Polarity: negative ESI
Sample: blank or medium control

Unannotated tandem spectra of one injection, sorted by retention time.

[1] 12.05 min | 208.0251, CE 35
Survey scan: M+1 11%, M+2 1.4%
208.0251 100
206.0099 2
181.0140 2
180.0302 18
179.0223 29
165.0192 5
153.0191 19
126.0083 6

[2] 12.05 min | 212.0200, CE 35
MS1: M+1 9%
212.0200 46
185.0091 100
169.0141 8
142.0030 4
139.0160 19
118.0032 5
114.0083 6
88.0051 6

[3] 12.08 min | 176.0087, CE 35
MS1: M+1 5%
176.0087 100
149.9817 4
148.9976 25
133.0029 5
121.0029 70
105.0079 7
90.0083 4
77.0130 46
65.9971 4

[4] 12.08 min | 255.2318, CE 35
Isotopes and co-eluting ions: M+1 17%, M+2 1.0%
255.2319 100
184.0251 1

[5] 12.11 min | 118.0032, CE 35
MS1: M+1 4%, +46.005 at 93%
118.0032 100
100.9245 1
94.9914 1
74.0311 1
65.9970 9

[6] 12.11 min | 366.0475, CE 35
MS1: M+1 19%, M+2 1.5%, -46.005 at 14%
366.0480 90
349.0215 27
323.0421 29
322.0587 26
295.0474 75
246.0525 8
206.0095 8
205.0253 18
190.0142 12
180.0301 100

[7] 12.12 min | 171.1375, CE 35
171.1376 100
145.0026 4
144.0187 28
142.9638 5
127.1113 10
127.0749 15
116.0235 4
100.9866 4
96.9588 6
89.0129 5

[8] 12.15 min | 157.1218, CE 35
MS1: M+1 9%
157.1219 100
130.0033 6
113.0957 2
113.0595 3
102.0082 22
97.0645 1
90.9697 6

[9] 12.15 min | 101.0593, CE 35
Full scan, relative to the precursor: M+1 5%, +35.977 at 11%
101.0593 100
73.9949 1
60.9917 37
60.0076 2
58.0284 2
56.9943 7

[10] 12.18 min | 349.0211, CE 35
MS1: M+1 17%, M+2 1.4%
349.0203 28
321.0265 11
294.0155 24
293.0319 14
266.0210 12
206.0094 5
190.0143 8
165.0192 100
157.0140 6

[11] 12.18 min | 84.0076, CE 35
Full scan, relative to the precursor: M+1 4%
84.0074 100
67.9860 34
53.0557 27

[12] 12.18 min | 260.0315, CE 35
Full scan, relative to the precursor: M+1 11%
217.0255 38
190.0144 100

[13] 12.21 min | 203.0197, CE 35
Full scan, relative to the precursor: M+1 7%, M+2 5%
176.0087 100
148.9977 20
133.0028 34
121.0029 29
105.0079 12
77.0130 23

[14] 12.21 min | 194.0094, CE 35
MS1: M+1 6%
194.0094 70
102.0083 40
65.9971 100

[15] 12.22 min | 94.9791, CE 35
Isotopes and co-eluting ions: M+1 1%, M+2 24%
94.9791 70
76.9686 100

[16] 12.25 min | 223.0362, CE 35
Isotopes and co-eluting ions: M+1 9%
223.0363 23
206.0095 27
180.0301 100
168.0304 6
153.0191 35
126.0082 7

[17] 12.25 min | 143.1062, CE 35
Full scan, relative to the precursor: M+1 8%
143.1062 100
125.0593 3
100.0026 5
99.9243 8
99.0800 5
99.0436 9
89.0129 2
83.0487 3
73.0279 3
71.0487 2

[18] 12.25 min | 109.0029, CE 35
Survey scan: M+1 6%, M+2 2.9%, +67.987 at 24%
109.0028 21
81.9919 10
81.0444 4
65.9971 100
65.0131 62

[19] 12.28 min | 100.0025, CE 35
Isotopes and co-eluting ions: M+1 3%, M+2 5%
100.0025 100
72.9916 64
60.9916 3
58.0284 3
56.9943 4

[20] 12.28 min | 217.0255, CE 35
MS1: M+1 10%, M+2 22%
217.0256 25
190.0145 100

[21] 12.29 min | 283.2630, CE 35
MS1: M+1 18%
283.2631 100
256.0372 5
229.0252 1
228.0309 1
217.0239 1
190.0143 1
166.0533 1
135.9432 1

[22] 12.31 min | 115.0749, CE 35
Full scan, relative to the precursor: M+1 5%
115.0749 100
98.0232 2
97.0279 5
89.0130 2
74.9922 2
74.0231 2
72.0438 2
71.0487 35
71.0122 2
59.0124 6

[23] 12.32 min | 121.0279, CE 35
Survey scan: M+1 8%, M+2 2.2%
121.0280 100
94.9916 8
94.0283 8
93.0331 4
76.0379 1
66.0334 1
65.9970 26

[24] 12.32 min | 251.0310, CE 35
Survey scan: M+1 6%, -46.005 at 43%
251.0314 12
214.9253 14
208.0260 8
206.0095 40
181.0070 5
180.0301 100
165.0195 6
153.0195 10

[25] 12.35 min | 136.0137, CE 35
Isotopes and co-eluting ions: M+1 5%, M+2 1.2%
136.0137 100
109.9405 40
109.0027 10
93.0079 12
65.9970 92
65.0131 47

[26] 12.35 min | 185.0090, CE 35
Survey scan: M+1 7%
185.0091 100
157.9982 34
141.0906 8
141.0191 8
135.9436 66
130.0031 11
114.0082 24
102.0083 25
65.9970 18
65.0131 35

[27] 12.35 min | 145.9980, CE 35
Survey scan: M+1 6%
145.9981 44
102.0082 9
65.9971 100

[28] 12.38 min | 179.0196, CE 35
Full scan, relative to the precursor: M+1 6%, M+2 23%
179.0217 8
152.0086 6
136.0137 49
109.0029 79
108.0189 18
93.0081 5
65.9971 49
65.0131 100

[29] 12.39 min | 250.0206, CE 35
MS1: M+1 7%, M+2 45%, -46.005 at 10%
222.0525 6
207.0145 12
206.0091 5
180.0291 35
180.0038 100
166.0530 15
136.9976 10
136.0137 6
109.0028 18
93.0080 9

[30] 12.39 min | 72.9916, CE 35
73.0280 68
72.9916 100

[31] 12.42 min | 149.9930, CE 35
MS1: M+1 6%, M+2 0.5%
149.9929 100
121.9982 14
106.0031 81
97.9867 6

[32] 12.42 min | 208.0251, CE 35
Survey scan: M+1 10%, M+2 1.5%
208.0251 100
206.0096 3
181.0140 2
180.0301 19
179.0223 28
165.0191 6
153.0191 20
126.0082 6

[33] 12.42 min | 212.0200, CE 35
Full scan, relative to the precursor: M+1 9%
212.0201 47
185.0091 100
169.0141 8
139.0160 17
118.0033 5
114.0081 7
88.0051 6

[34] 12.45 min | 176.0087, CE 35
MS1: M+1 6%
176.0087 100
149.9823 4
148.9977 25
133.0029 4
121.0029 77
105.0078 6
77.0130 44
65.9968 3

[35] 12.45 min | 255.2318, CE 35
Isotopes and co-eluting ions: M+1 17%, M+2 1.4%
255.2319 100
184.0252 1

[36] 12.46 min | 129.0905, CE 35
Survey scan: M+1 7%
129.0906 100
112.0388 3
111.0436 11
88.0388 9
85.0645 13
85.0280 4
83.0487 7
65.9970 3
59.0124 14
57.0331 5

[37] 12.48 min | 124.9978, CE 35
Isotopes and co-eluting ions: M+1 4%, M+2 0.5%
124.9978 100
86.8958 1
62.9766 1

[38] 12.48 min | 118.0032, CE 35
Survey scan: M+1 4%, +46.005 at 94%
118.0032 100
94.9914 1
89.0981 1
74.0312 2
65.9970 7

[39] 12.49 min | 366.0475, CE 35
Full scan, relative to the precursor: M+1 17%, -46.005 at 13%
366.0478 90
349.0216 23
323.0421 26
322.0584 27
295.0473 73
246.0522 8
206.0094 7
205.0253 19
190.0138 10
180.0301 100

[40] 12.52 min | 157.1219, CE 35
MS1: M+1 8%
157.1219 100
130.0031 5
113.0954 2
113.0592 3
102.0082 21
90.9698 4
65.0129 1

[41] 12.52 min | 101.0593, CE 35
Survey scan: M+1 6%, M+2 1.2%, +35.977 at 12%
101.0593 100
60.9917 34
60.0076 3
58.0284 3
56.9944 6

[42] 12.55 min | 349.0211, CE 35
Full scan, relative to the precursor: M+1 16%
349.0202 27
321.0262 11
294.0155 23
293.0319 13
266.0208 11
206.0093 5
190.0143 8
165.0192 100
157.0142 7

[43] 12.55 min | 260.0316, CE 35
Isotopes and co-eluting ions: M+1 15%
217.0255 37
190.0144 100

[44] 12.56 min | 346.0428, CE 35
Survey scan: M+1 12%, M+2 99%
319.0321 10
286.0112 7
276.0263 100
260.0322 5
206.0094 36
205.0253 9
190.0144 21
180.0301 5
135.9434 4

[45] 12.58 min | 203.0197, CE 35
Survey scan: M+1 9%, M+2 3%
176.0086 100
148.9977 23
133.0028 31
121.0029 30
105.0078 12
77.0130 21

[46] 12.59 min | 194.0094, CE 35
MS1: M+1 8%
194.0094 76
102.0082 47
65.9970 100

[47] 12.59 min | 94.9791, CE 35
94.9791 68
76.9685 100

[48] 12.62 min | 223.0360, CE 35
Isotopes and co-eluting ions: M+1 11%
223.0363 22
206.0094 27
180.0300 100
168.0302 5
153.0190 36
126.0082 7

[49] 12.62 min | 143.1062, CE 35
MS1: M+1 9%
143.1061 100
125.0593 3
100.0025 6
99.9244 8
99.0801 5
99.0437 8
89.0131 2
83.0487 2
73.0281 3
71.0489 2

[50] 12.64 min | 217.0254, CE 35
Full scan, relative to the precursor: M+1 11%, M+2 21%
217.0256 23
190.0145 100

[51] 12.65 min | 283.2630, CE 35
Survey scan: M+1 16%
283.2632 100
256.0369 5
229.0257 1
217.0266 1
190.0145 1
184.9360 1
166.0527 1
135.9439 2
109.9404 1

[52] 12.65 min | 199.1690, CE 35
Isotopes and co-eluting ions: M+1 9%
199.1690 100
181.9982 41
173.0091 3
172.0127 5
155.1062 3
154.0033 5
126.0081 9
117.0076 4
102.0082 4
101.0129 3

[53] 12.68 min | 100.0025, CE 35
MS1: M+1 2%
100.0025 100
82.0282 3
72.9916 65
60.9917 3
58.0285 3
56.9944 4

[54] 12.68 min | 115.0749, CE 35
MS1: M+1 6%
115.0749 100
98.0231 2
97.0281 5
89.0129 2
74.9923 3
74.0233 3
72.0440 3
71.0487 35
71.0123 2
59.0124 6

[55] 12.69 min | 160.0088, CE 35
133.0644 14
133.0030 72
117.0192 70
116.0489 17
105.0079 47
90.0082 77
89.0128 29
77.0129 13
65.9970 64
65.0130 100

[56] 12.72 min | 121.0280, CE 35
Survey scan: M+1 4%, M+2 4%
121.0281 100
94.9916 9
94.0283 7
93.0331 5
76.0381 1
66.0332 1
65.9971 23

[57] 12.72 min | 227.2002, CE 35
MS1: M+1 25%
227.2007 100
201.0043 6
199.0246 4
198.0169 4
184.0262 3
183.0288 4
172.0136 7
156.0300 3
137.9392 4
128.9390 5

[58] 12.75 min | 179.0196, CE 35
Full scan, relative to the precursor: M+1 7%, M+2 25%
179.0220 9
152.0087 6
136.0137 49
109.0028 80
108.0188 19
93.0078 5
65.9970 55
65.0130 100

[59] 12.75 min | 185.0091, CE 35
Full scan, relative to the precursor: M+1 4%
185.0090 100
157.9981 33
141.0906 8
141.0190 9
135.9435 67
130.0031 8
114.0082 26
102.0082 24
65.9970 16
65.0130 36

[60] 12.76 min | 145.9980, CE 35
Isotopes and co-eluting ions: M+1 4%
145.9981 44
102.0081 9
65.9970 100

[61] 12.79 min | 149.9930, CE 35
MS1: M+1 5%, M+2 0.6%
149.9928 100
121.9979 14
106.0031 69

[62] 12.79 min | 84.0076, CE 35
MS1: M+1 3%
84.0077 100
80.5285 52
55.6633 44
52.1210 37

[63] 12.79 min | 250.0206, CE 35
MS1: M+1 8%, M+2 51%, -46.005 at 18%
222.0522 6
207.0147 13
206.0100 6
180.0290 32
180.0038 100
166.0529 15
136.9978 8
136.0136 6
109.0028 18
93.0079 9

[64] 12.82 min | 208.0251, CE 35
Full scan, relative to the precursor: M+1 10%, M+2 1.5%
208.0252 100
206.0094 2
190.0146 1
181.0146 2
180.0302 19
179.0222 27
165.0190 6
153.0191 20
126.0081 5

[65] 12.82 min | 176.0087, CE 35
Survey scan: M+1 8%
176.0087 100
149.9819 3
148.9977 24
133.0028 6
121.0029 72
105.0079 5
90.0082 5
77.0130 46
65.9971 4

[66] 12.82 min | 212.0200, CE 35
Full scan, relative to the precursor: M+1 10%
212.0201 44
185.0091 100
169.0141 8
139.0160 16
118.0031 5
114.0082 7
88.0051 6

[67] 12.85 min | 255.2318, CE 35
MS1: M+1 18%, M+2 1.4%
255.2868 1
255.2319 100
254.9176 1

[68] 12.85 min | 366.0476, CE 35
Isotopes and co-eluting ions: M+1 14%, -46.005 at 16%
366.0480 91
349.0214 26
323.0422 28
322.0587 26
295.0475 78
246.0525 8
206.0097 8
205.0254 18
190.0142 9
180.0302 100

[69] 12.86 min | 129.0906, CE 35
129.0906 100
112.0387 3
111.0438 8
88.0389 10
85.0644 12
85.0280 3
83.0487 7
65.9970 4
59.0124 14
57.0331 4

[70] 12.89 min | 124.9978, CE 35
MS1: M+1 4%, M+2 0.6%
124.9978 100
118.1247 1
74.0443 1

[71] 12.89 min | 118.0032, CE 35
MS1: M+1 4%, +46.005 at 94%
118.0032 100
94.9918 1
74.0313 2
65.9971 8
59.0123 1

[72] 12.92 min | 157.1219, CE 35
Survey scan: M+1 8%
157.1219 100
130.0032 5
113.0954 1
113.0593 3
102.0082 21
90.9699 4

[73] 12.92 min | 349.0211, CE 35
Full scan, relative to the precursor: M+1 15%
349.0201 28
321.0264 12
294.0156 23
293.0319 13
266.0210 11
206.0094 5
190.0143 8
165.0192 100
157.0140 6

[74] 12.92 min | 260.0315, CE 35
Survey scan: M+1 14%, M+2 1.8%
217.0255 39
190.0144 100

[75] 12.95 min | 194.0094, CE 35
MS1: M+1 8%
194.0093 75
102.0082 45
65.9971 100

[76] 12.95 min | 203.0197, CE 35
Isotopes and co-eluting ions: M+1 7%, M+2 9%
176.0087 100
160.0139 6
148.9977 23
133.0028 37
121.0029 30
105.0080 13
89.0130 5
77.0130 24

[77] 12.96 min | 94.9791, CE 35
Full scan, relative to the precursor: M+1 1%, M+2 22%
94.9791 67
76.9685 100

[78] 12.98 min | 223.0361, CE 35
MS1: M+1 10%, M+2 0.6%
223.0362 22
206.0094 25
180.0301 100
168.0301 6
153.0191 33
126.0082 7

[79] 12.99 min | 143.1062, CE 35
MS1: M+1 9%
143.1062 100
125.0595 3
100.0026 5
99.9243 5
99.0800 4
99.0435 6
89.0130 2
83.0487 2
73.0280 2
59.0123 2

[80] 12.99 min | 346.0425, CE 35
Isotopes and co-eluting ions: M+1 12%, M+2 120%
319.0321 10
286.0105 7
276.0264 100
260.0315 6
206.0095 37
205.0252 7
190.0144 20
180.0304 4

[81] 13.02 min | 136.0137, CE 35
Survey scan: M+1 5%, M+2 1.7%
136.0137 100
109.9405 35
109.0029 8
93.0079 13
65.9970 91
65.0131 48

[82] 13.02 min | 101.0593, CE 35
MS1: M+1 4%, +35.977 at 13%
101.0593 100
60.9917 37
60.0076 3
58.0283 2
56.9944 9

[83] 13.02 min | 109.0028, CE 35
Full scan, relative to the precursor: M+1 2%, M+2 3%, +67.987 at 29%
109.0028 21
81.9919 11
81.0444 6
67.0287 5
65.9971 100
65.0131 58

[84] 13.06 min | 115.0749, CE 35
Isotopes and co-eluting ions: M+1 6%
115.0749 100
98.0231 3
97.0280 4
89.0128 3
74.9922 3
74.0233 3
72.0439 2
71.0487 34
71.0122 3
59.0123 6

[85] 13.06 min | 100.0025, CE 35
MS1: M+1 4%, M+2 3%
100.0025 100
82.0283 4
72.9916 67
60.9916 3
58.0283 3
56.9944 4

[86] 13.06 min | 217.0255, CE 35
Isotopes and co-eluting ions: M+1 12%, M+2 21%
217.0255 24
190.0145 100

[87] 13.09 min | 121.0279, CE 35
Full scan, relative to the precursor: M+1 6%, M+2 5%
121.0281 100
94.9916 11
94.0284 6
93.0330 3
65.9971 25

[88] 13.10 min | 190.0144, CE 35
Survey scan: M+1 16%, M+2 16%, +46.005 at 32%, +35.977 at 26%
190.0145 100
164.0091 1
155.0725 1
149.9609 1
136.9976 2
136.0132 1
114.0082 2
110.9387 1
87.0074 1
65.9970 1

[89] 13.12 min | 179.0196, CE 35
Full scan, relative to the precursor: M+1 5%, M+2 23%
179.0219 9
161.9929 4
152.0087 5
136.0137 47
109.0028 74
108.0188 19
93.0080 5
65.9971 50
65.0131 100

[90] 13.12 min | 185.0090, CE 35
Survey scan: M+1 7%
185.0091 100
157.9982 29
142.0031 8
141.0191 10
135.9436 46
130.0031 9
114.0082 24
102.0082 26
65.9970 17
65.0131 38

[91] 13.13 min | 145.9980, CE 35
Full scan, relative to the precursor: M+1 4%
145.9981 48
102.0082 10
65.9971 100

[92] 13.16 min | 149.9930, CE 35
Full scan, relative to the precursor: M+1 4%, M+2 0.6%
149.9929 100
121.9982 16
106.0032 79
97.9867 4

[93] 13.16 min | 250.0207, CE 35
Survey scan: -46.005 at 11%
222.0521 8
207.0413 9
207.0147 11
206.0096 9
180.0292 39
180.0037 100
166.0529 14
136.9976 9
109.0028 15
93.0079 8

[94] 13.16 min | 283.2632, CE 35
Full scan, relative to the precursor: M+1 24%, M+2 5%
283.2631 100
256.0371 7
229.0255 1
227.0226 1
190.0141 2
166.0528 1
135.9435 1

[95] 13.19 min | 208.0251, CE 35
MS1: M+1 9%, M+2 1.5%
208.0251 100
206.0094 3
181.0139 2
180.0301 18
179.0223 26
165.0193 6
153.0191 20
126.0082 6

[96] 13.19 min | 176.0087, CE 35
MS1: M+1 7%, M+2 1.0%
176.0087 100
148.9977 26
133.0029 6
121.0029 71
105.0080 6
90.0084 4
77.0130 45
65.9970 4

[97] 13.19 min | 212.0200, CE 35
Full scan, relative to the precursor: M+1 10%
212.0200 46
185.0091 100
169.0143 7
139.0160 16
118.0031 5
114.0082 5
88.0051 5

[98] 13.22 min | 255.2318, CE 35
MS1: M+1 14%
255.2318 100
236.9069 1

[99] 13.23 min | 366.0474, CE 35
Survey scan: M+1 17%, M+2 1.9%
366.0478 93
349.0214 24
323.0421 27
322.0585 25
295.0473 79
246.0522 8
206.0093 7
205.0253 18
190.0140 10
180.0301 100

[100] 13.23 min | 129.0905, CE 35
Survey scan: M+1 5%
129.0905 100
112.0389 3
111.0435 6
88.0389 10
86.0596 5
85.0644 12
83.0486 7
65.9969 4
59.0124 12
57.0331 5

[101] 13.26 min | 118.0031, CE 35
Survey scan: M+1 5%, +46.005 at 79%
118.0032 100
115.8953 1
94.9914 1
74.0314 2
65.9970 7
59.0120 1

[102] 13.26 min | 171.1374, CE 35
171.1376 100
145.0027 4
144.0186 25
142.9639 6
127.1114 9
127.0750 13
116.0234 3
100.9863 3
96.9587 6
89.0128 5

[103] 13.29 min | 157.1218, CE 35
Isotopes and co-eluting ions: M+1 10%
157.1219 100
130.0032 5
113.0955 1
113.0590 3
102.0082 20
90.9698 6

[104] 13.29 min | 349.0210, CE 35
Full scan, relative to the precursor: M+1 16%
349.0206 30
321.0264 12
294.0156 23
293.0320 13
266.0210 12
206.0096 5
190.0144 9
165.0193 100
157.0141 6

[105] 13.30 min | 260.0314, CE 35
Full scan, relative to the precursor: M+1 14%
217.0255 36
190.0144 100

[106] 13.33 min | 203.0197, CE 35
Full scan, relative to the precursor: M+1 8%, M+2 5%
176.0087 100
148.9977 23
148.0135 5
133.0028 36
121.0029 31
105.0078 13
77.0130 24

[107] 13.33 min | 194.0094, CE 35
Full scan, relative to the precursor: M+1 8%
194.0094 77
102.0082 45
65.9971 100

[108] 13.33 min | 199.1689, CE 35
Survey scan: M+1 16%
199.1688 100
181.9980 44
173.0092 3
172.0130 5
155.1061 4
154.0028 8
126.0083 10
117.0075 5
112.0022 3
102.0080 4

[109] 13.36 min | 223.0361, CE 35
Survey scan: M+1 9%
223.0364 23
206.0095 28
180.0302 100
168.0301 5
153.0191 33
126.0082 8

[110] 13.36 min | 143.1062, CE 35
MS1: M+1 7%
143.1062 100
125.0594 3
100.0026 5
99.9243 6
99.0801 5
99.0437 8
89.0128 2
83.0485 2
73.0280 3
71.0486 2

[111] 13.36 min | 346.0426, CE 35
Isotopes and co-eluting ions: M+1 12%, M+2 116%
319.0322 10
286.0107 10
276.0264 100
260.0316 4
206.0094 35
205.0253 9
190.0145 21
180.0302 5

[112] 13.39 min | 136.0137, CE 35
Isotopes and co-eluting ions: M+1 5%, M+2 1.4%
136.0137 100
109.9405 15
109.0028 7
93.0080 12
65.9970 84
65.0131 42

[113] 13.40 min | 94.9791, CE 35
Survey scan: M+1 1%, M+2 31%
94.9791 71
76.9686 100

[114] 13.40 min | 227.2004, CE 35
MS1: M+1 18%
227.2006 100
201.0042 7
199.0246 5
198.0165 5
184.0262 4
183.0292 5
172.0136 6
157.9980 3
156.0303 5
102.0082 3

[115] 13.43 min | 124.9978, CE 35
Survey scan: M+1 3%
124.9978 100
95.8855 1
81.0080 1
72.9638 1
68.0381 1

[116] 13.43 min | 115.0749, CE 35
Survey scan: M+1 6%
115.0749 100
98.0232 3
97.0283 4
89.0130 2
74.9923 2
74.0233 3
72.0439 3
71.0488 33
71.0123 3
59.0124 6

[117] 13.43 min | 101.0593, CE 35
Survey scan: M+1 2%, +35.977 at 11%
101.0593 100
73.0279 1
60.9917 33
60.0076 2
58.0284 2
56.9944 8

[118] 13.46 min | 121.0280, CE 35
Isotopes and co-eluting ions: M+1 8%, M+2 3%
121.0281 100
94.9916 13
94.0284 6
93.0333 4
79.9557 1
65.9971 27
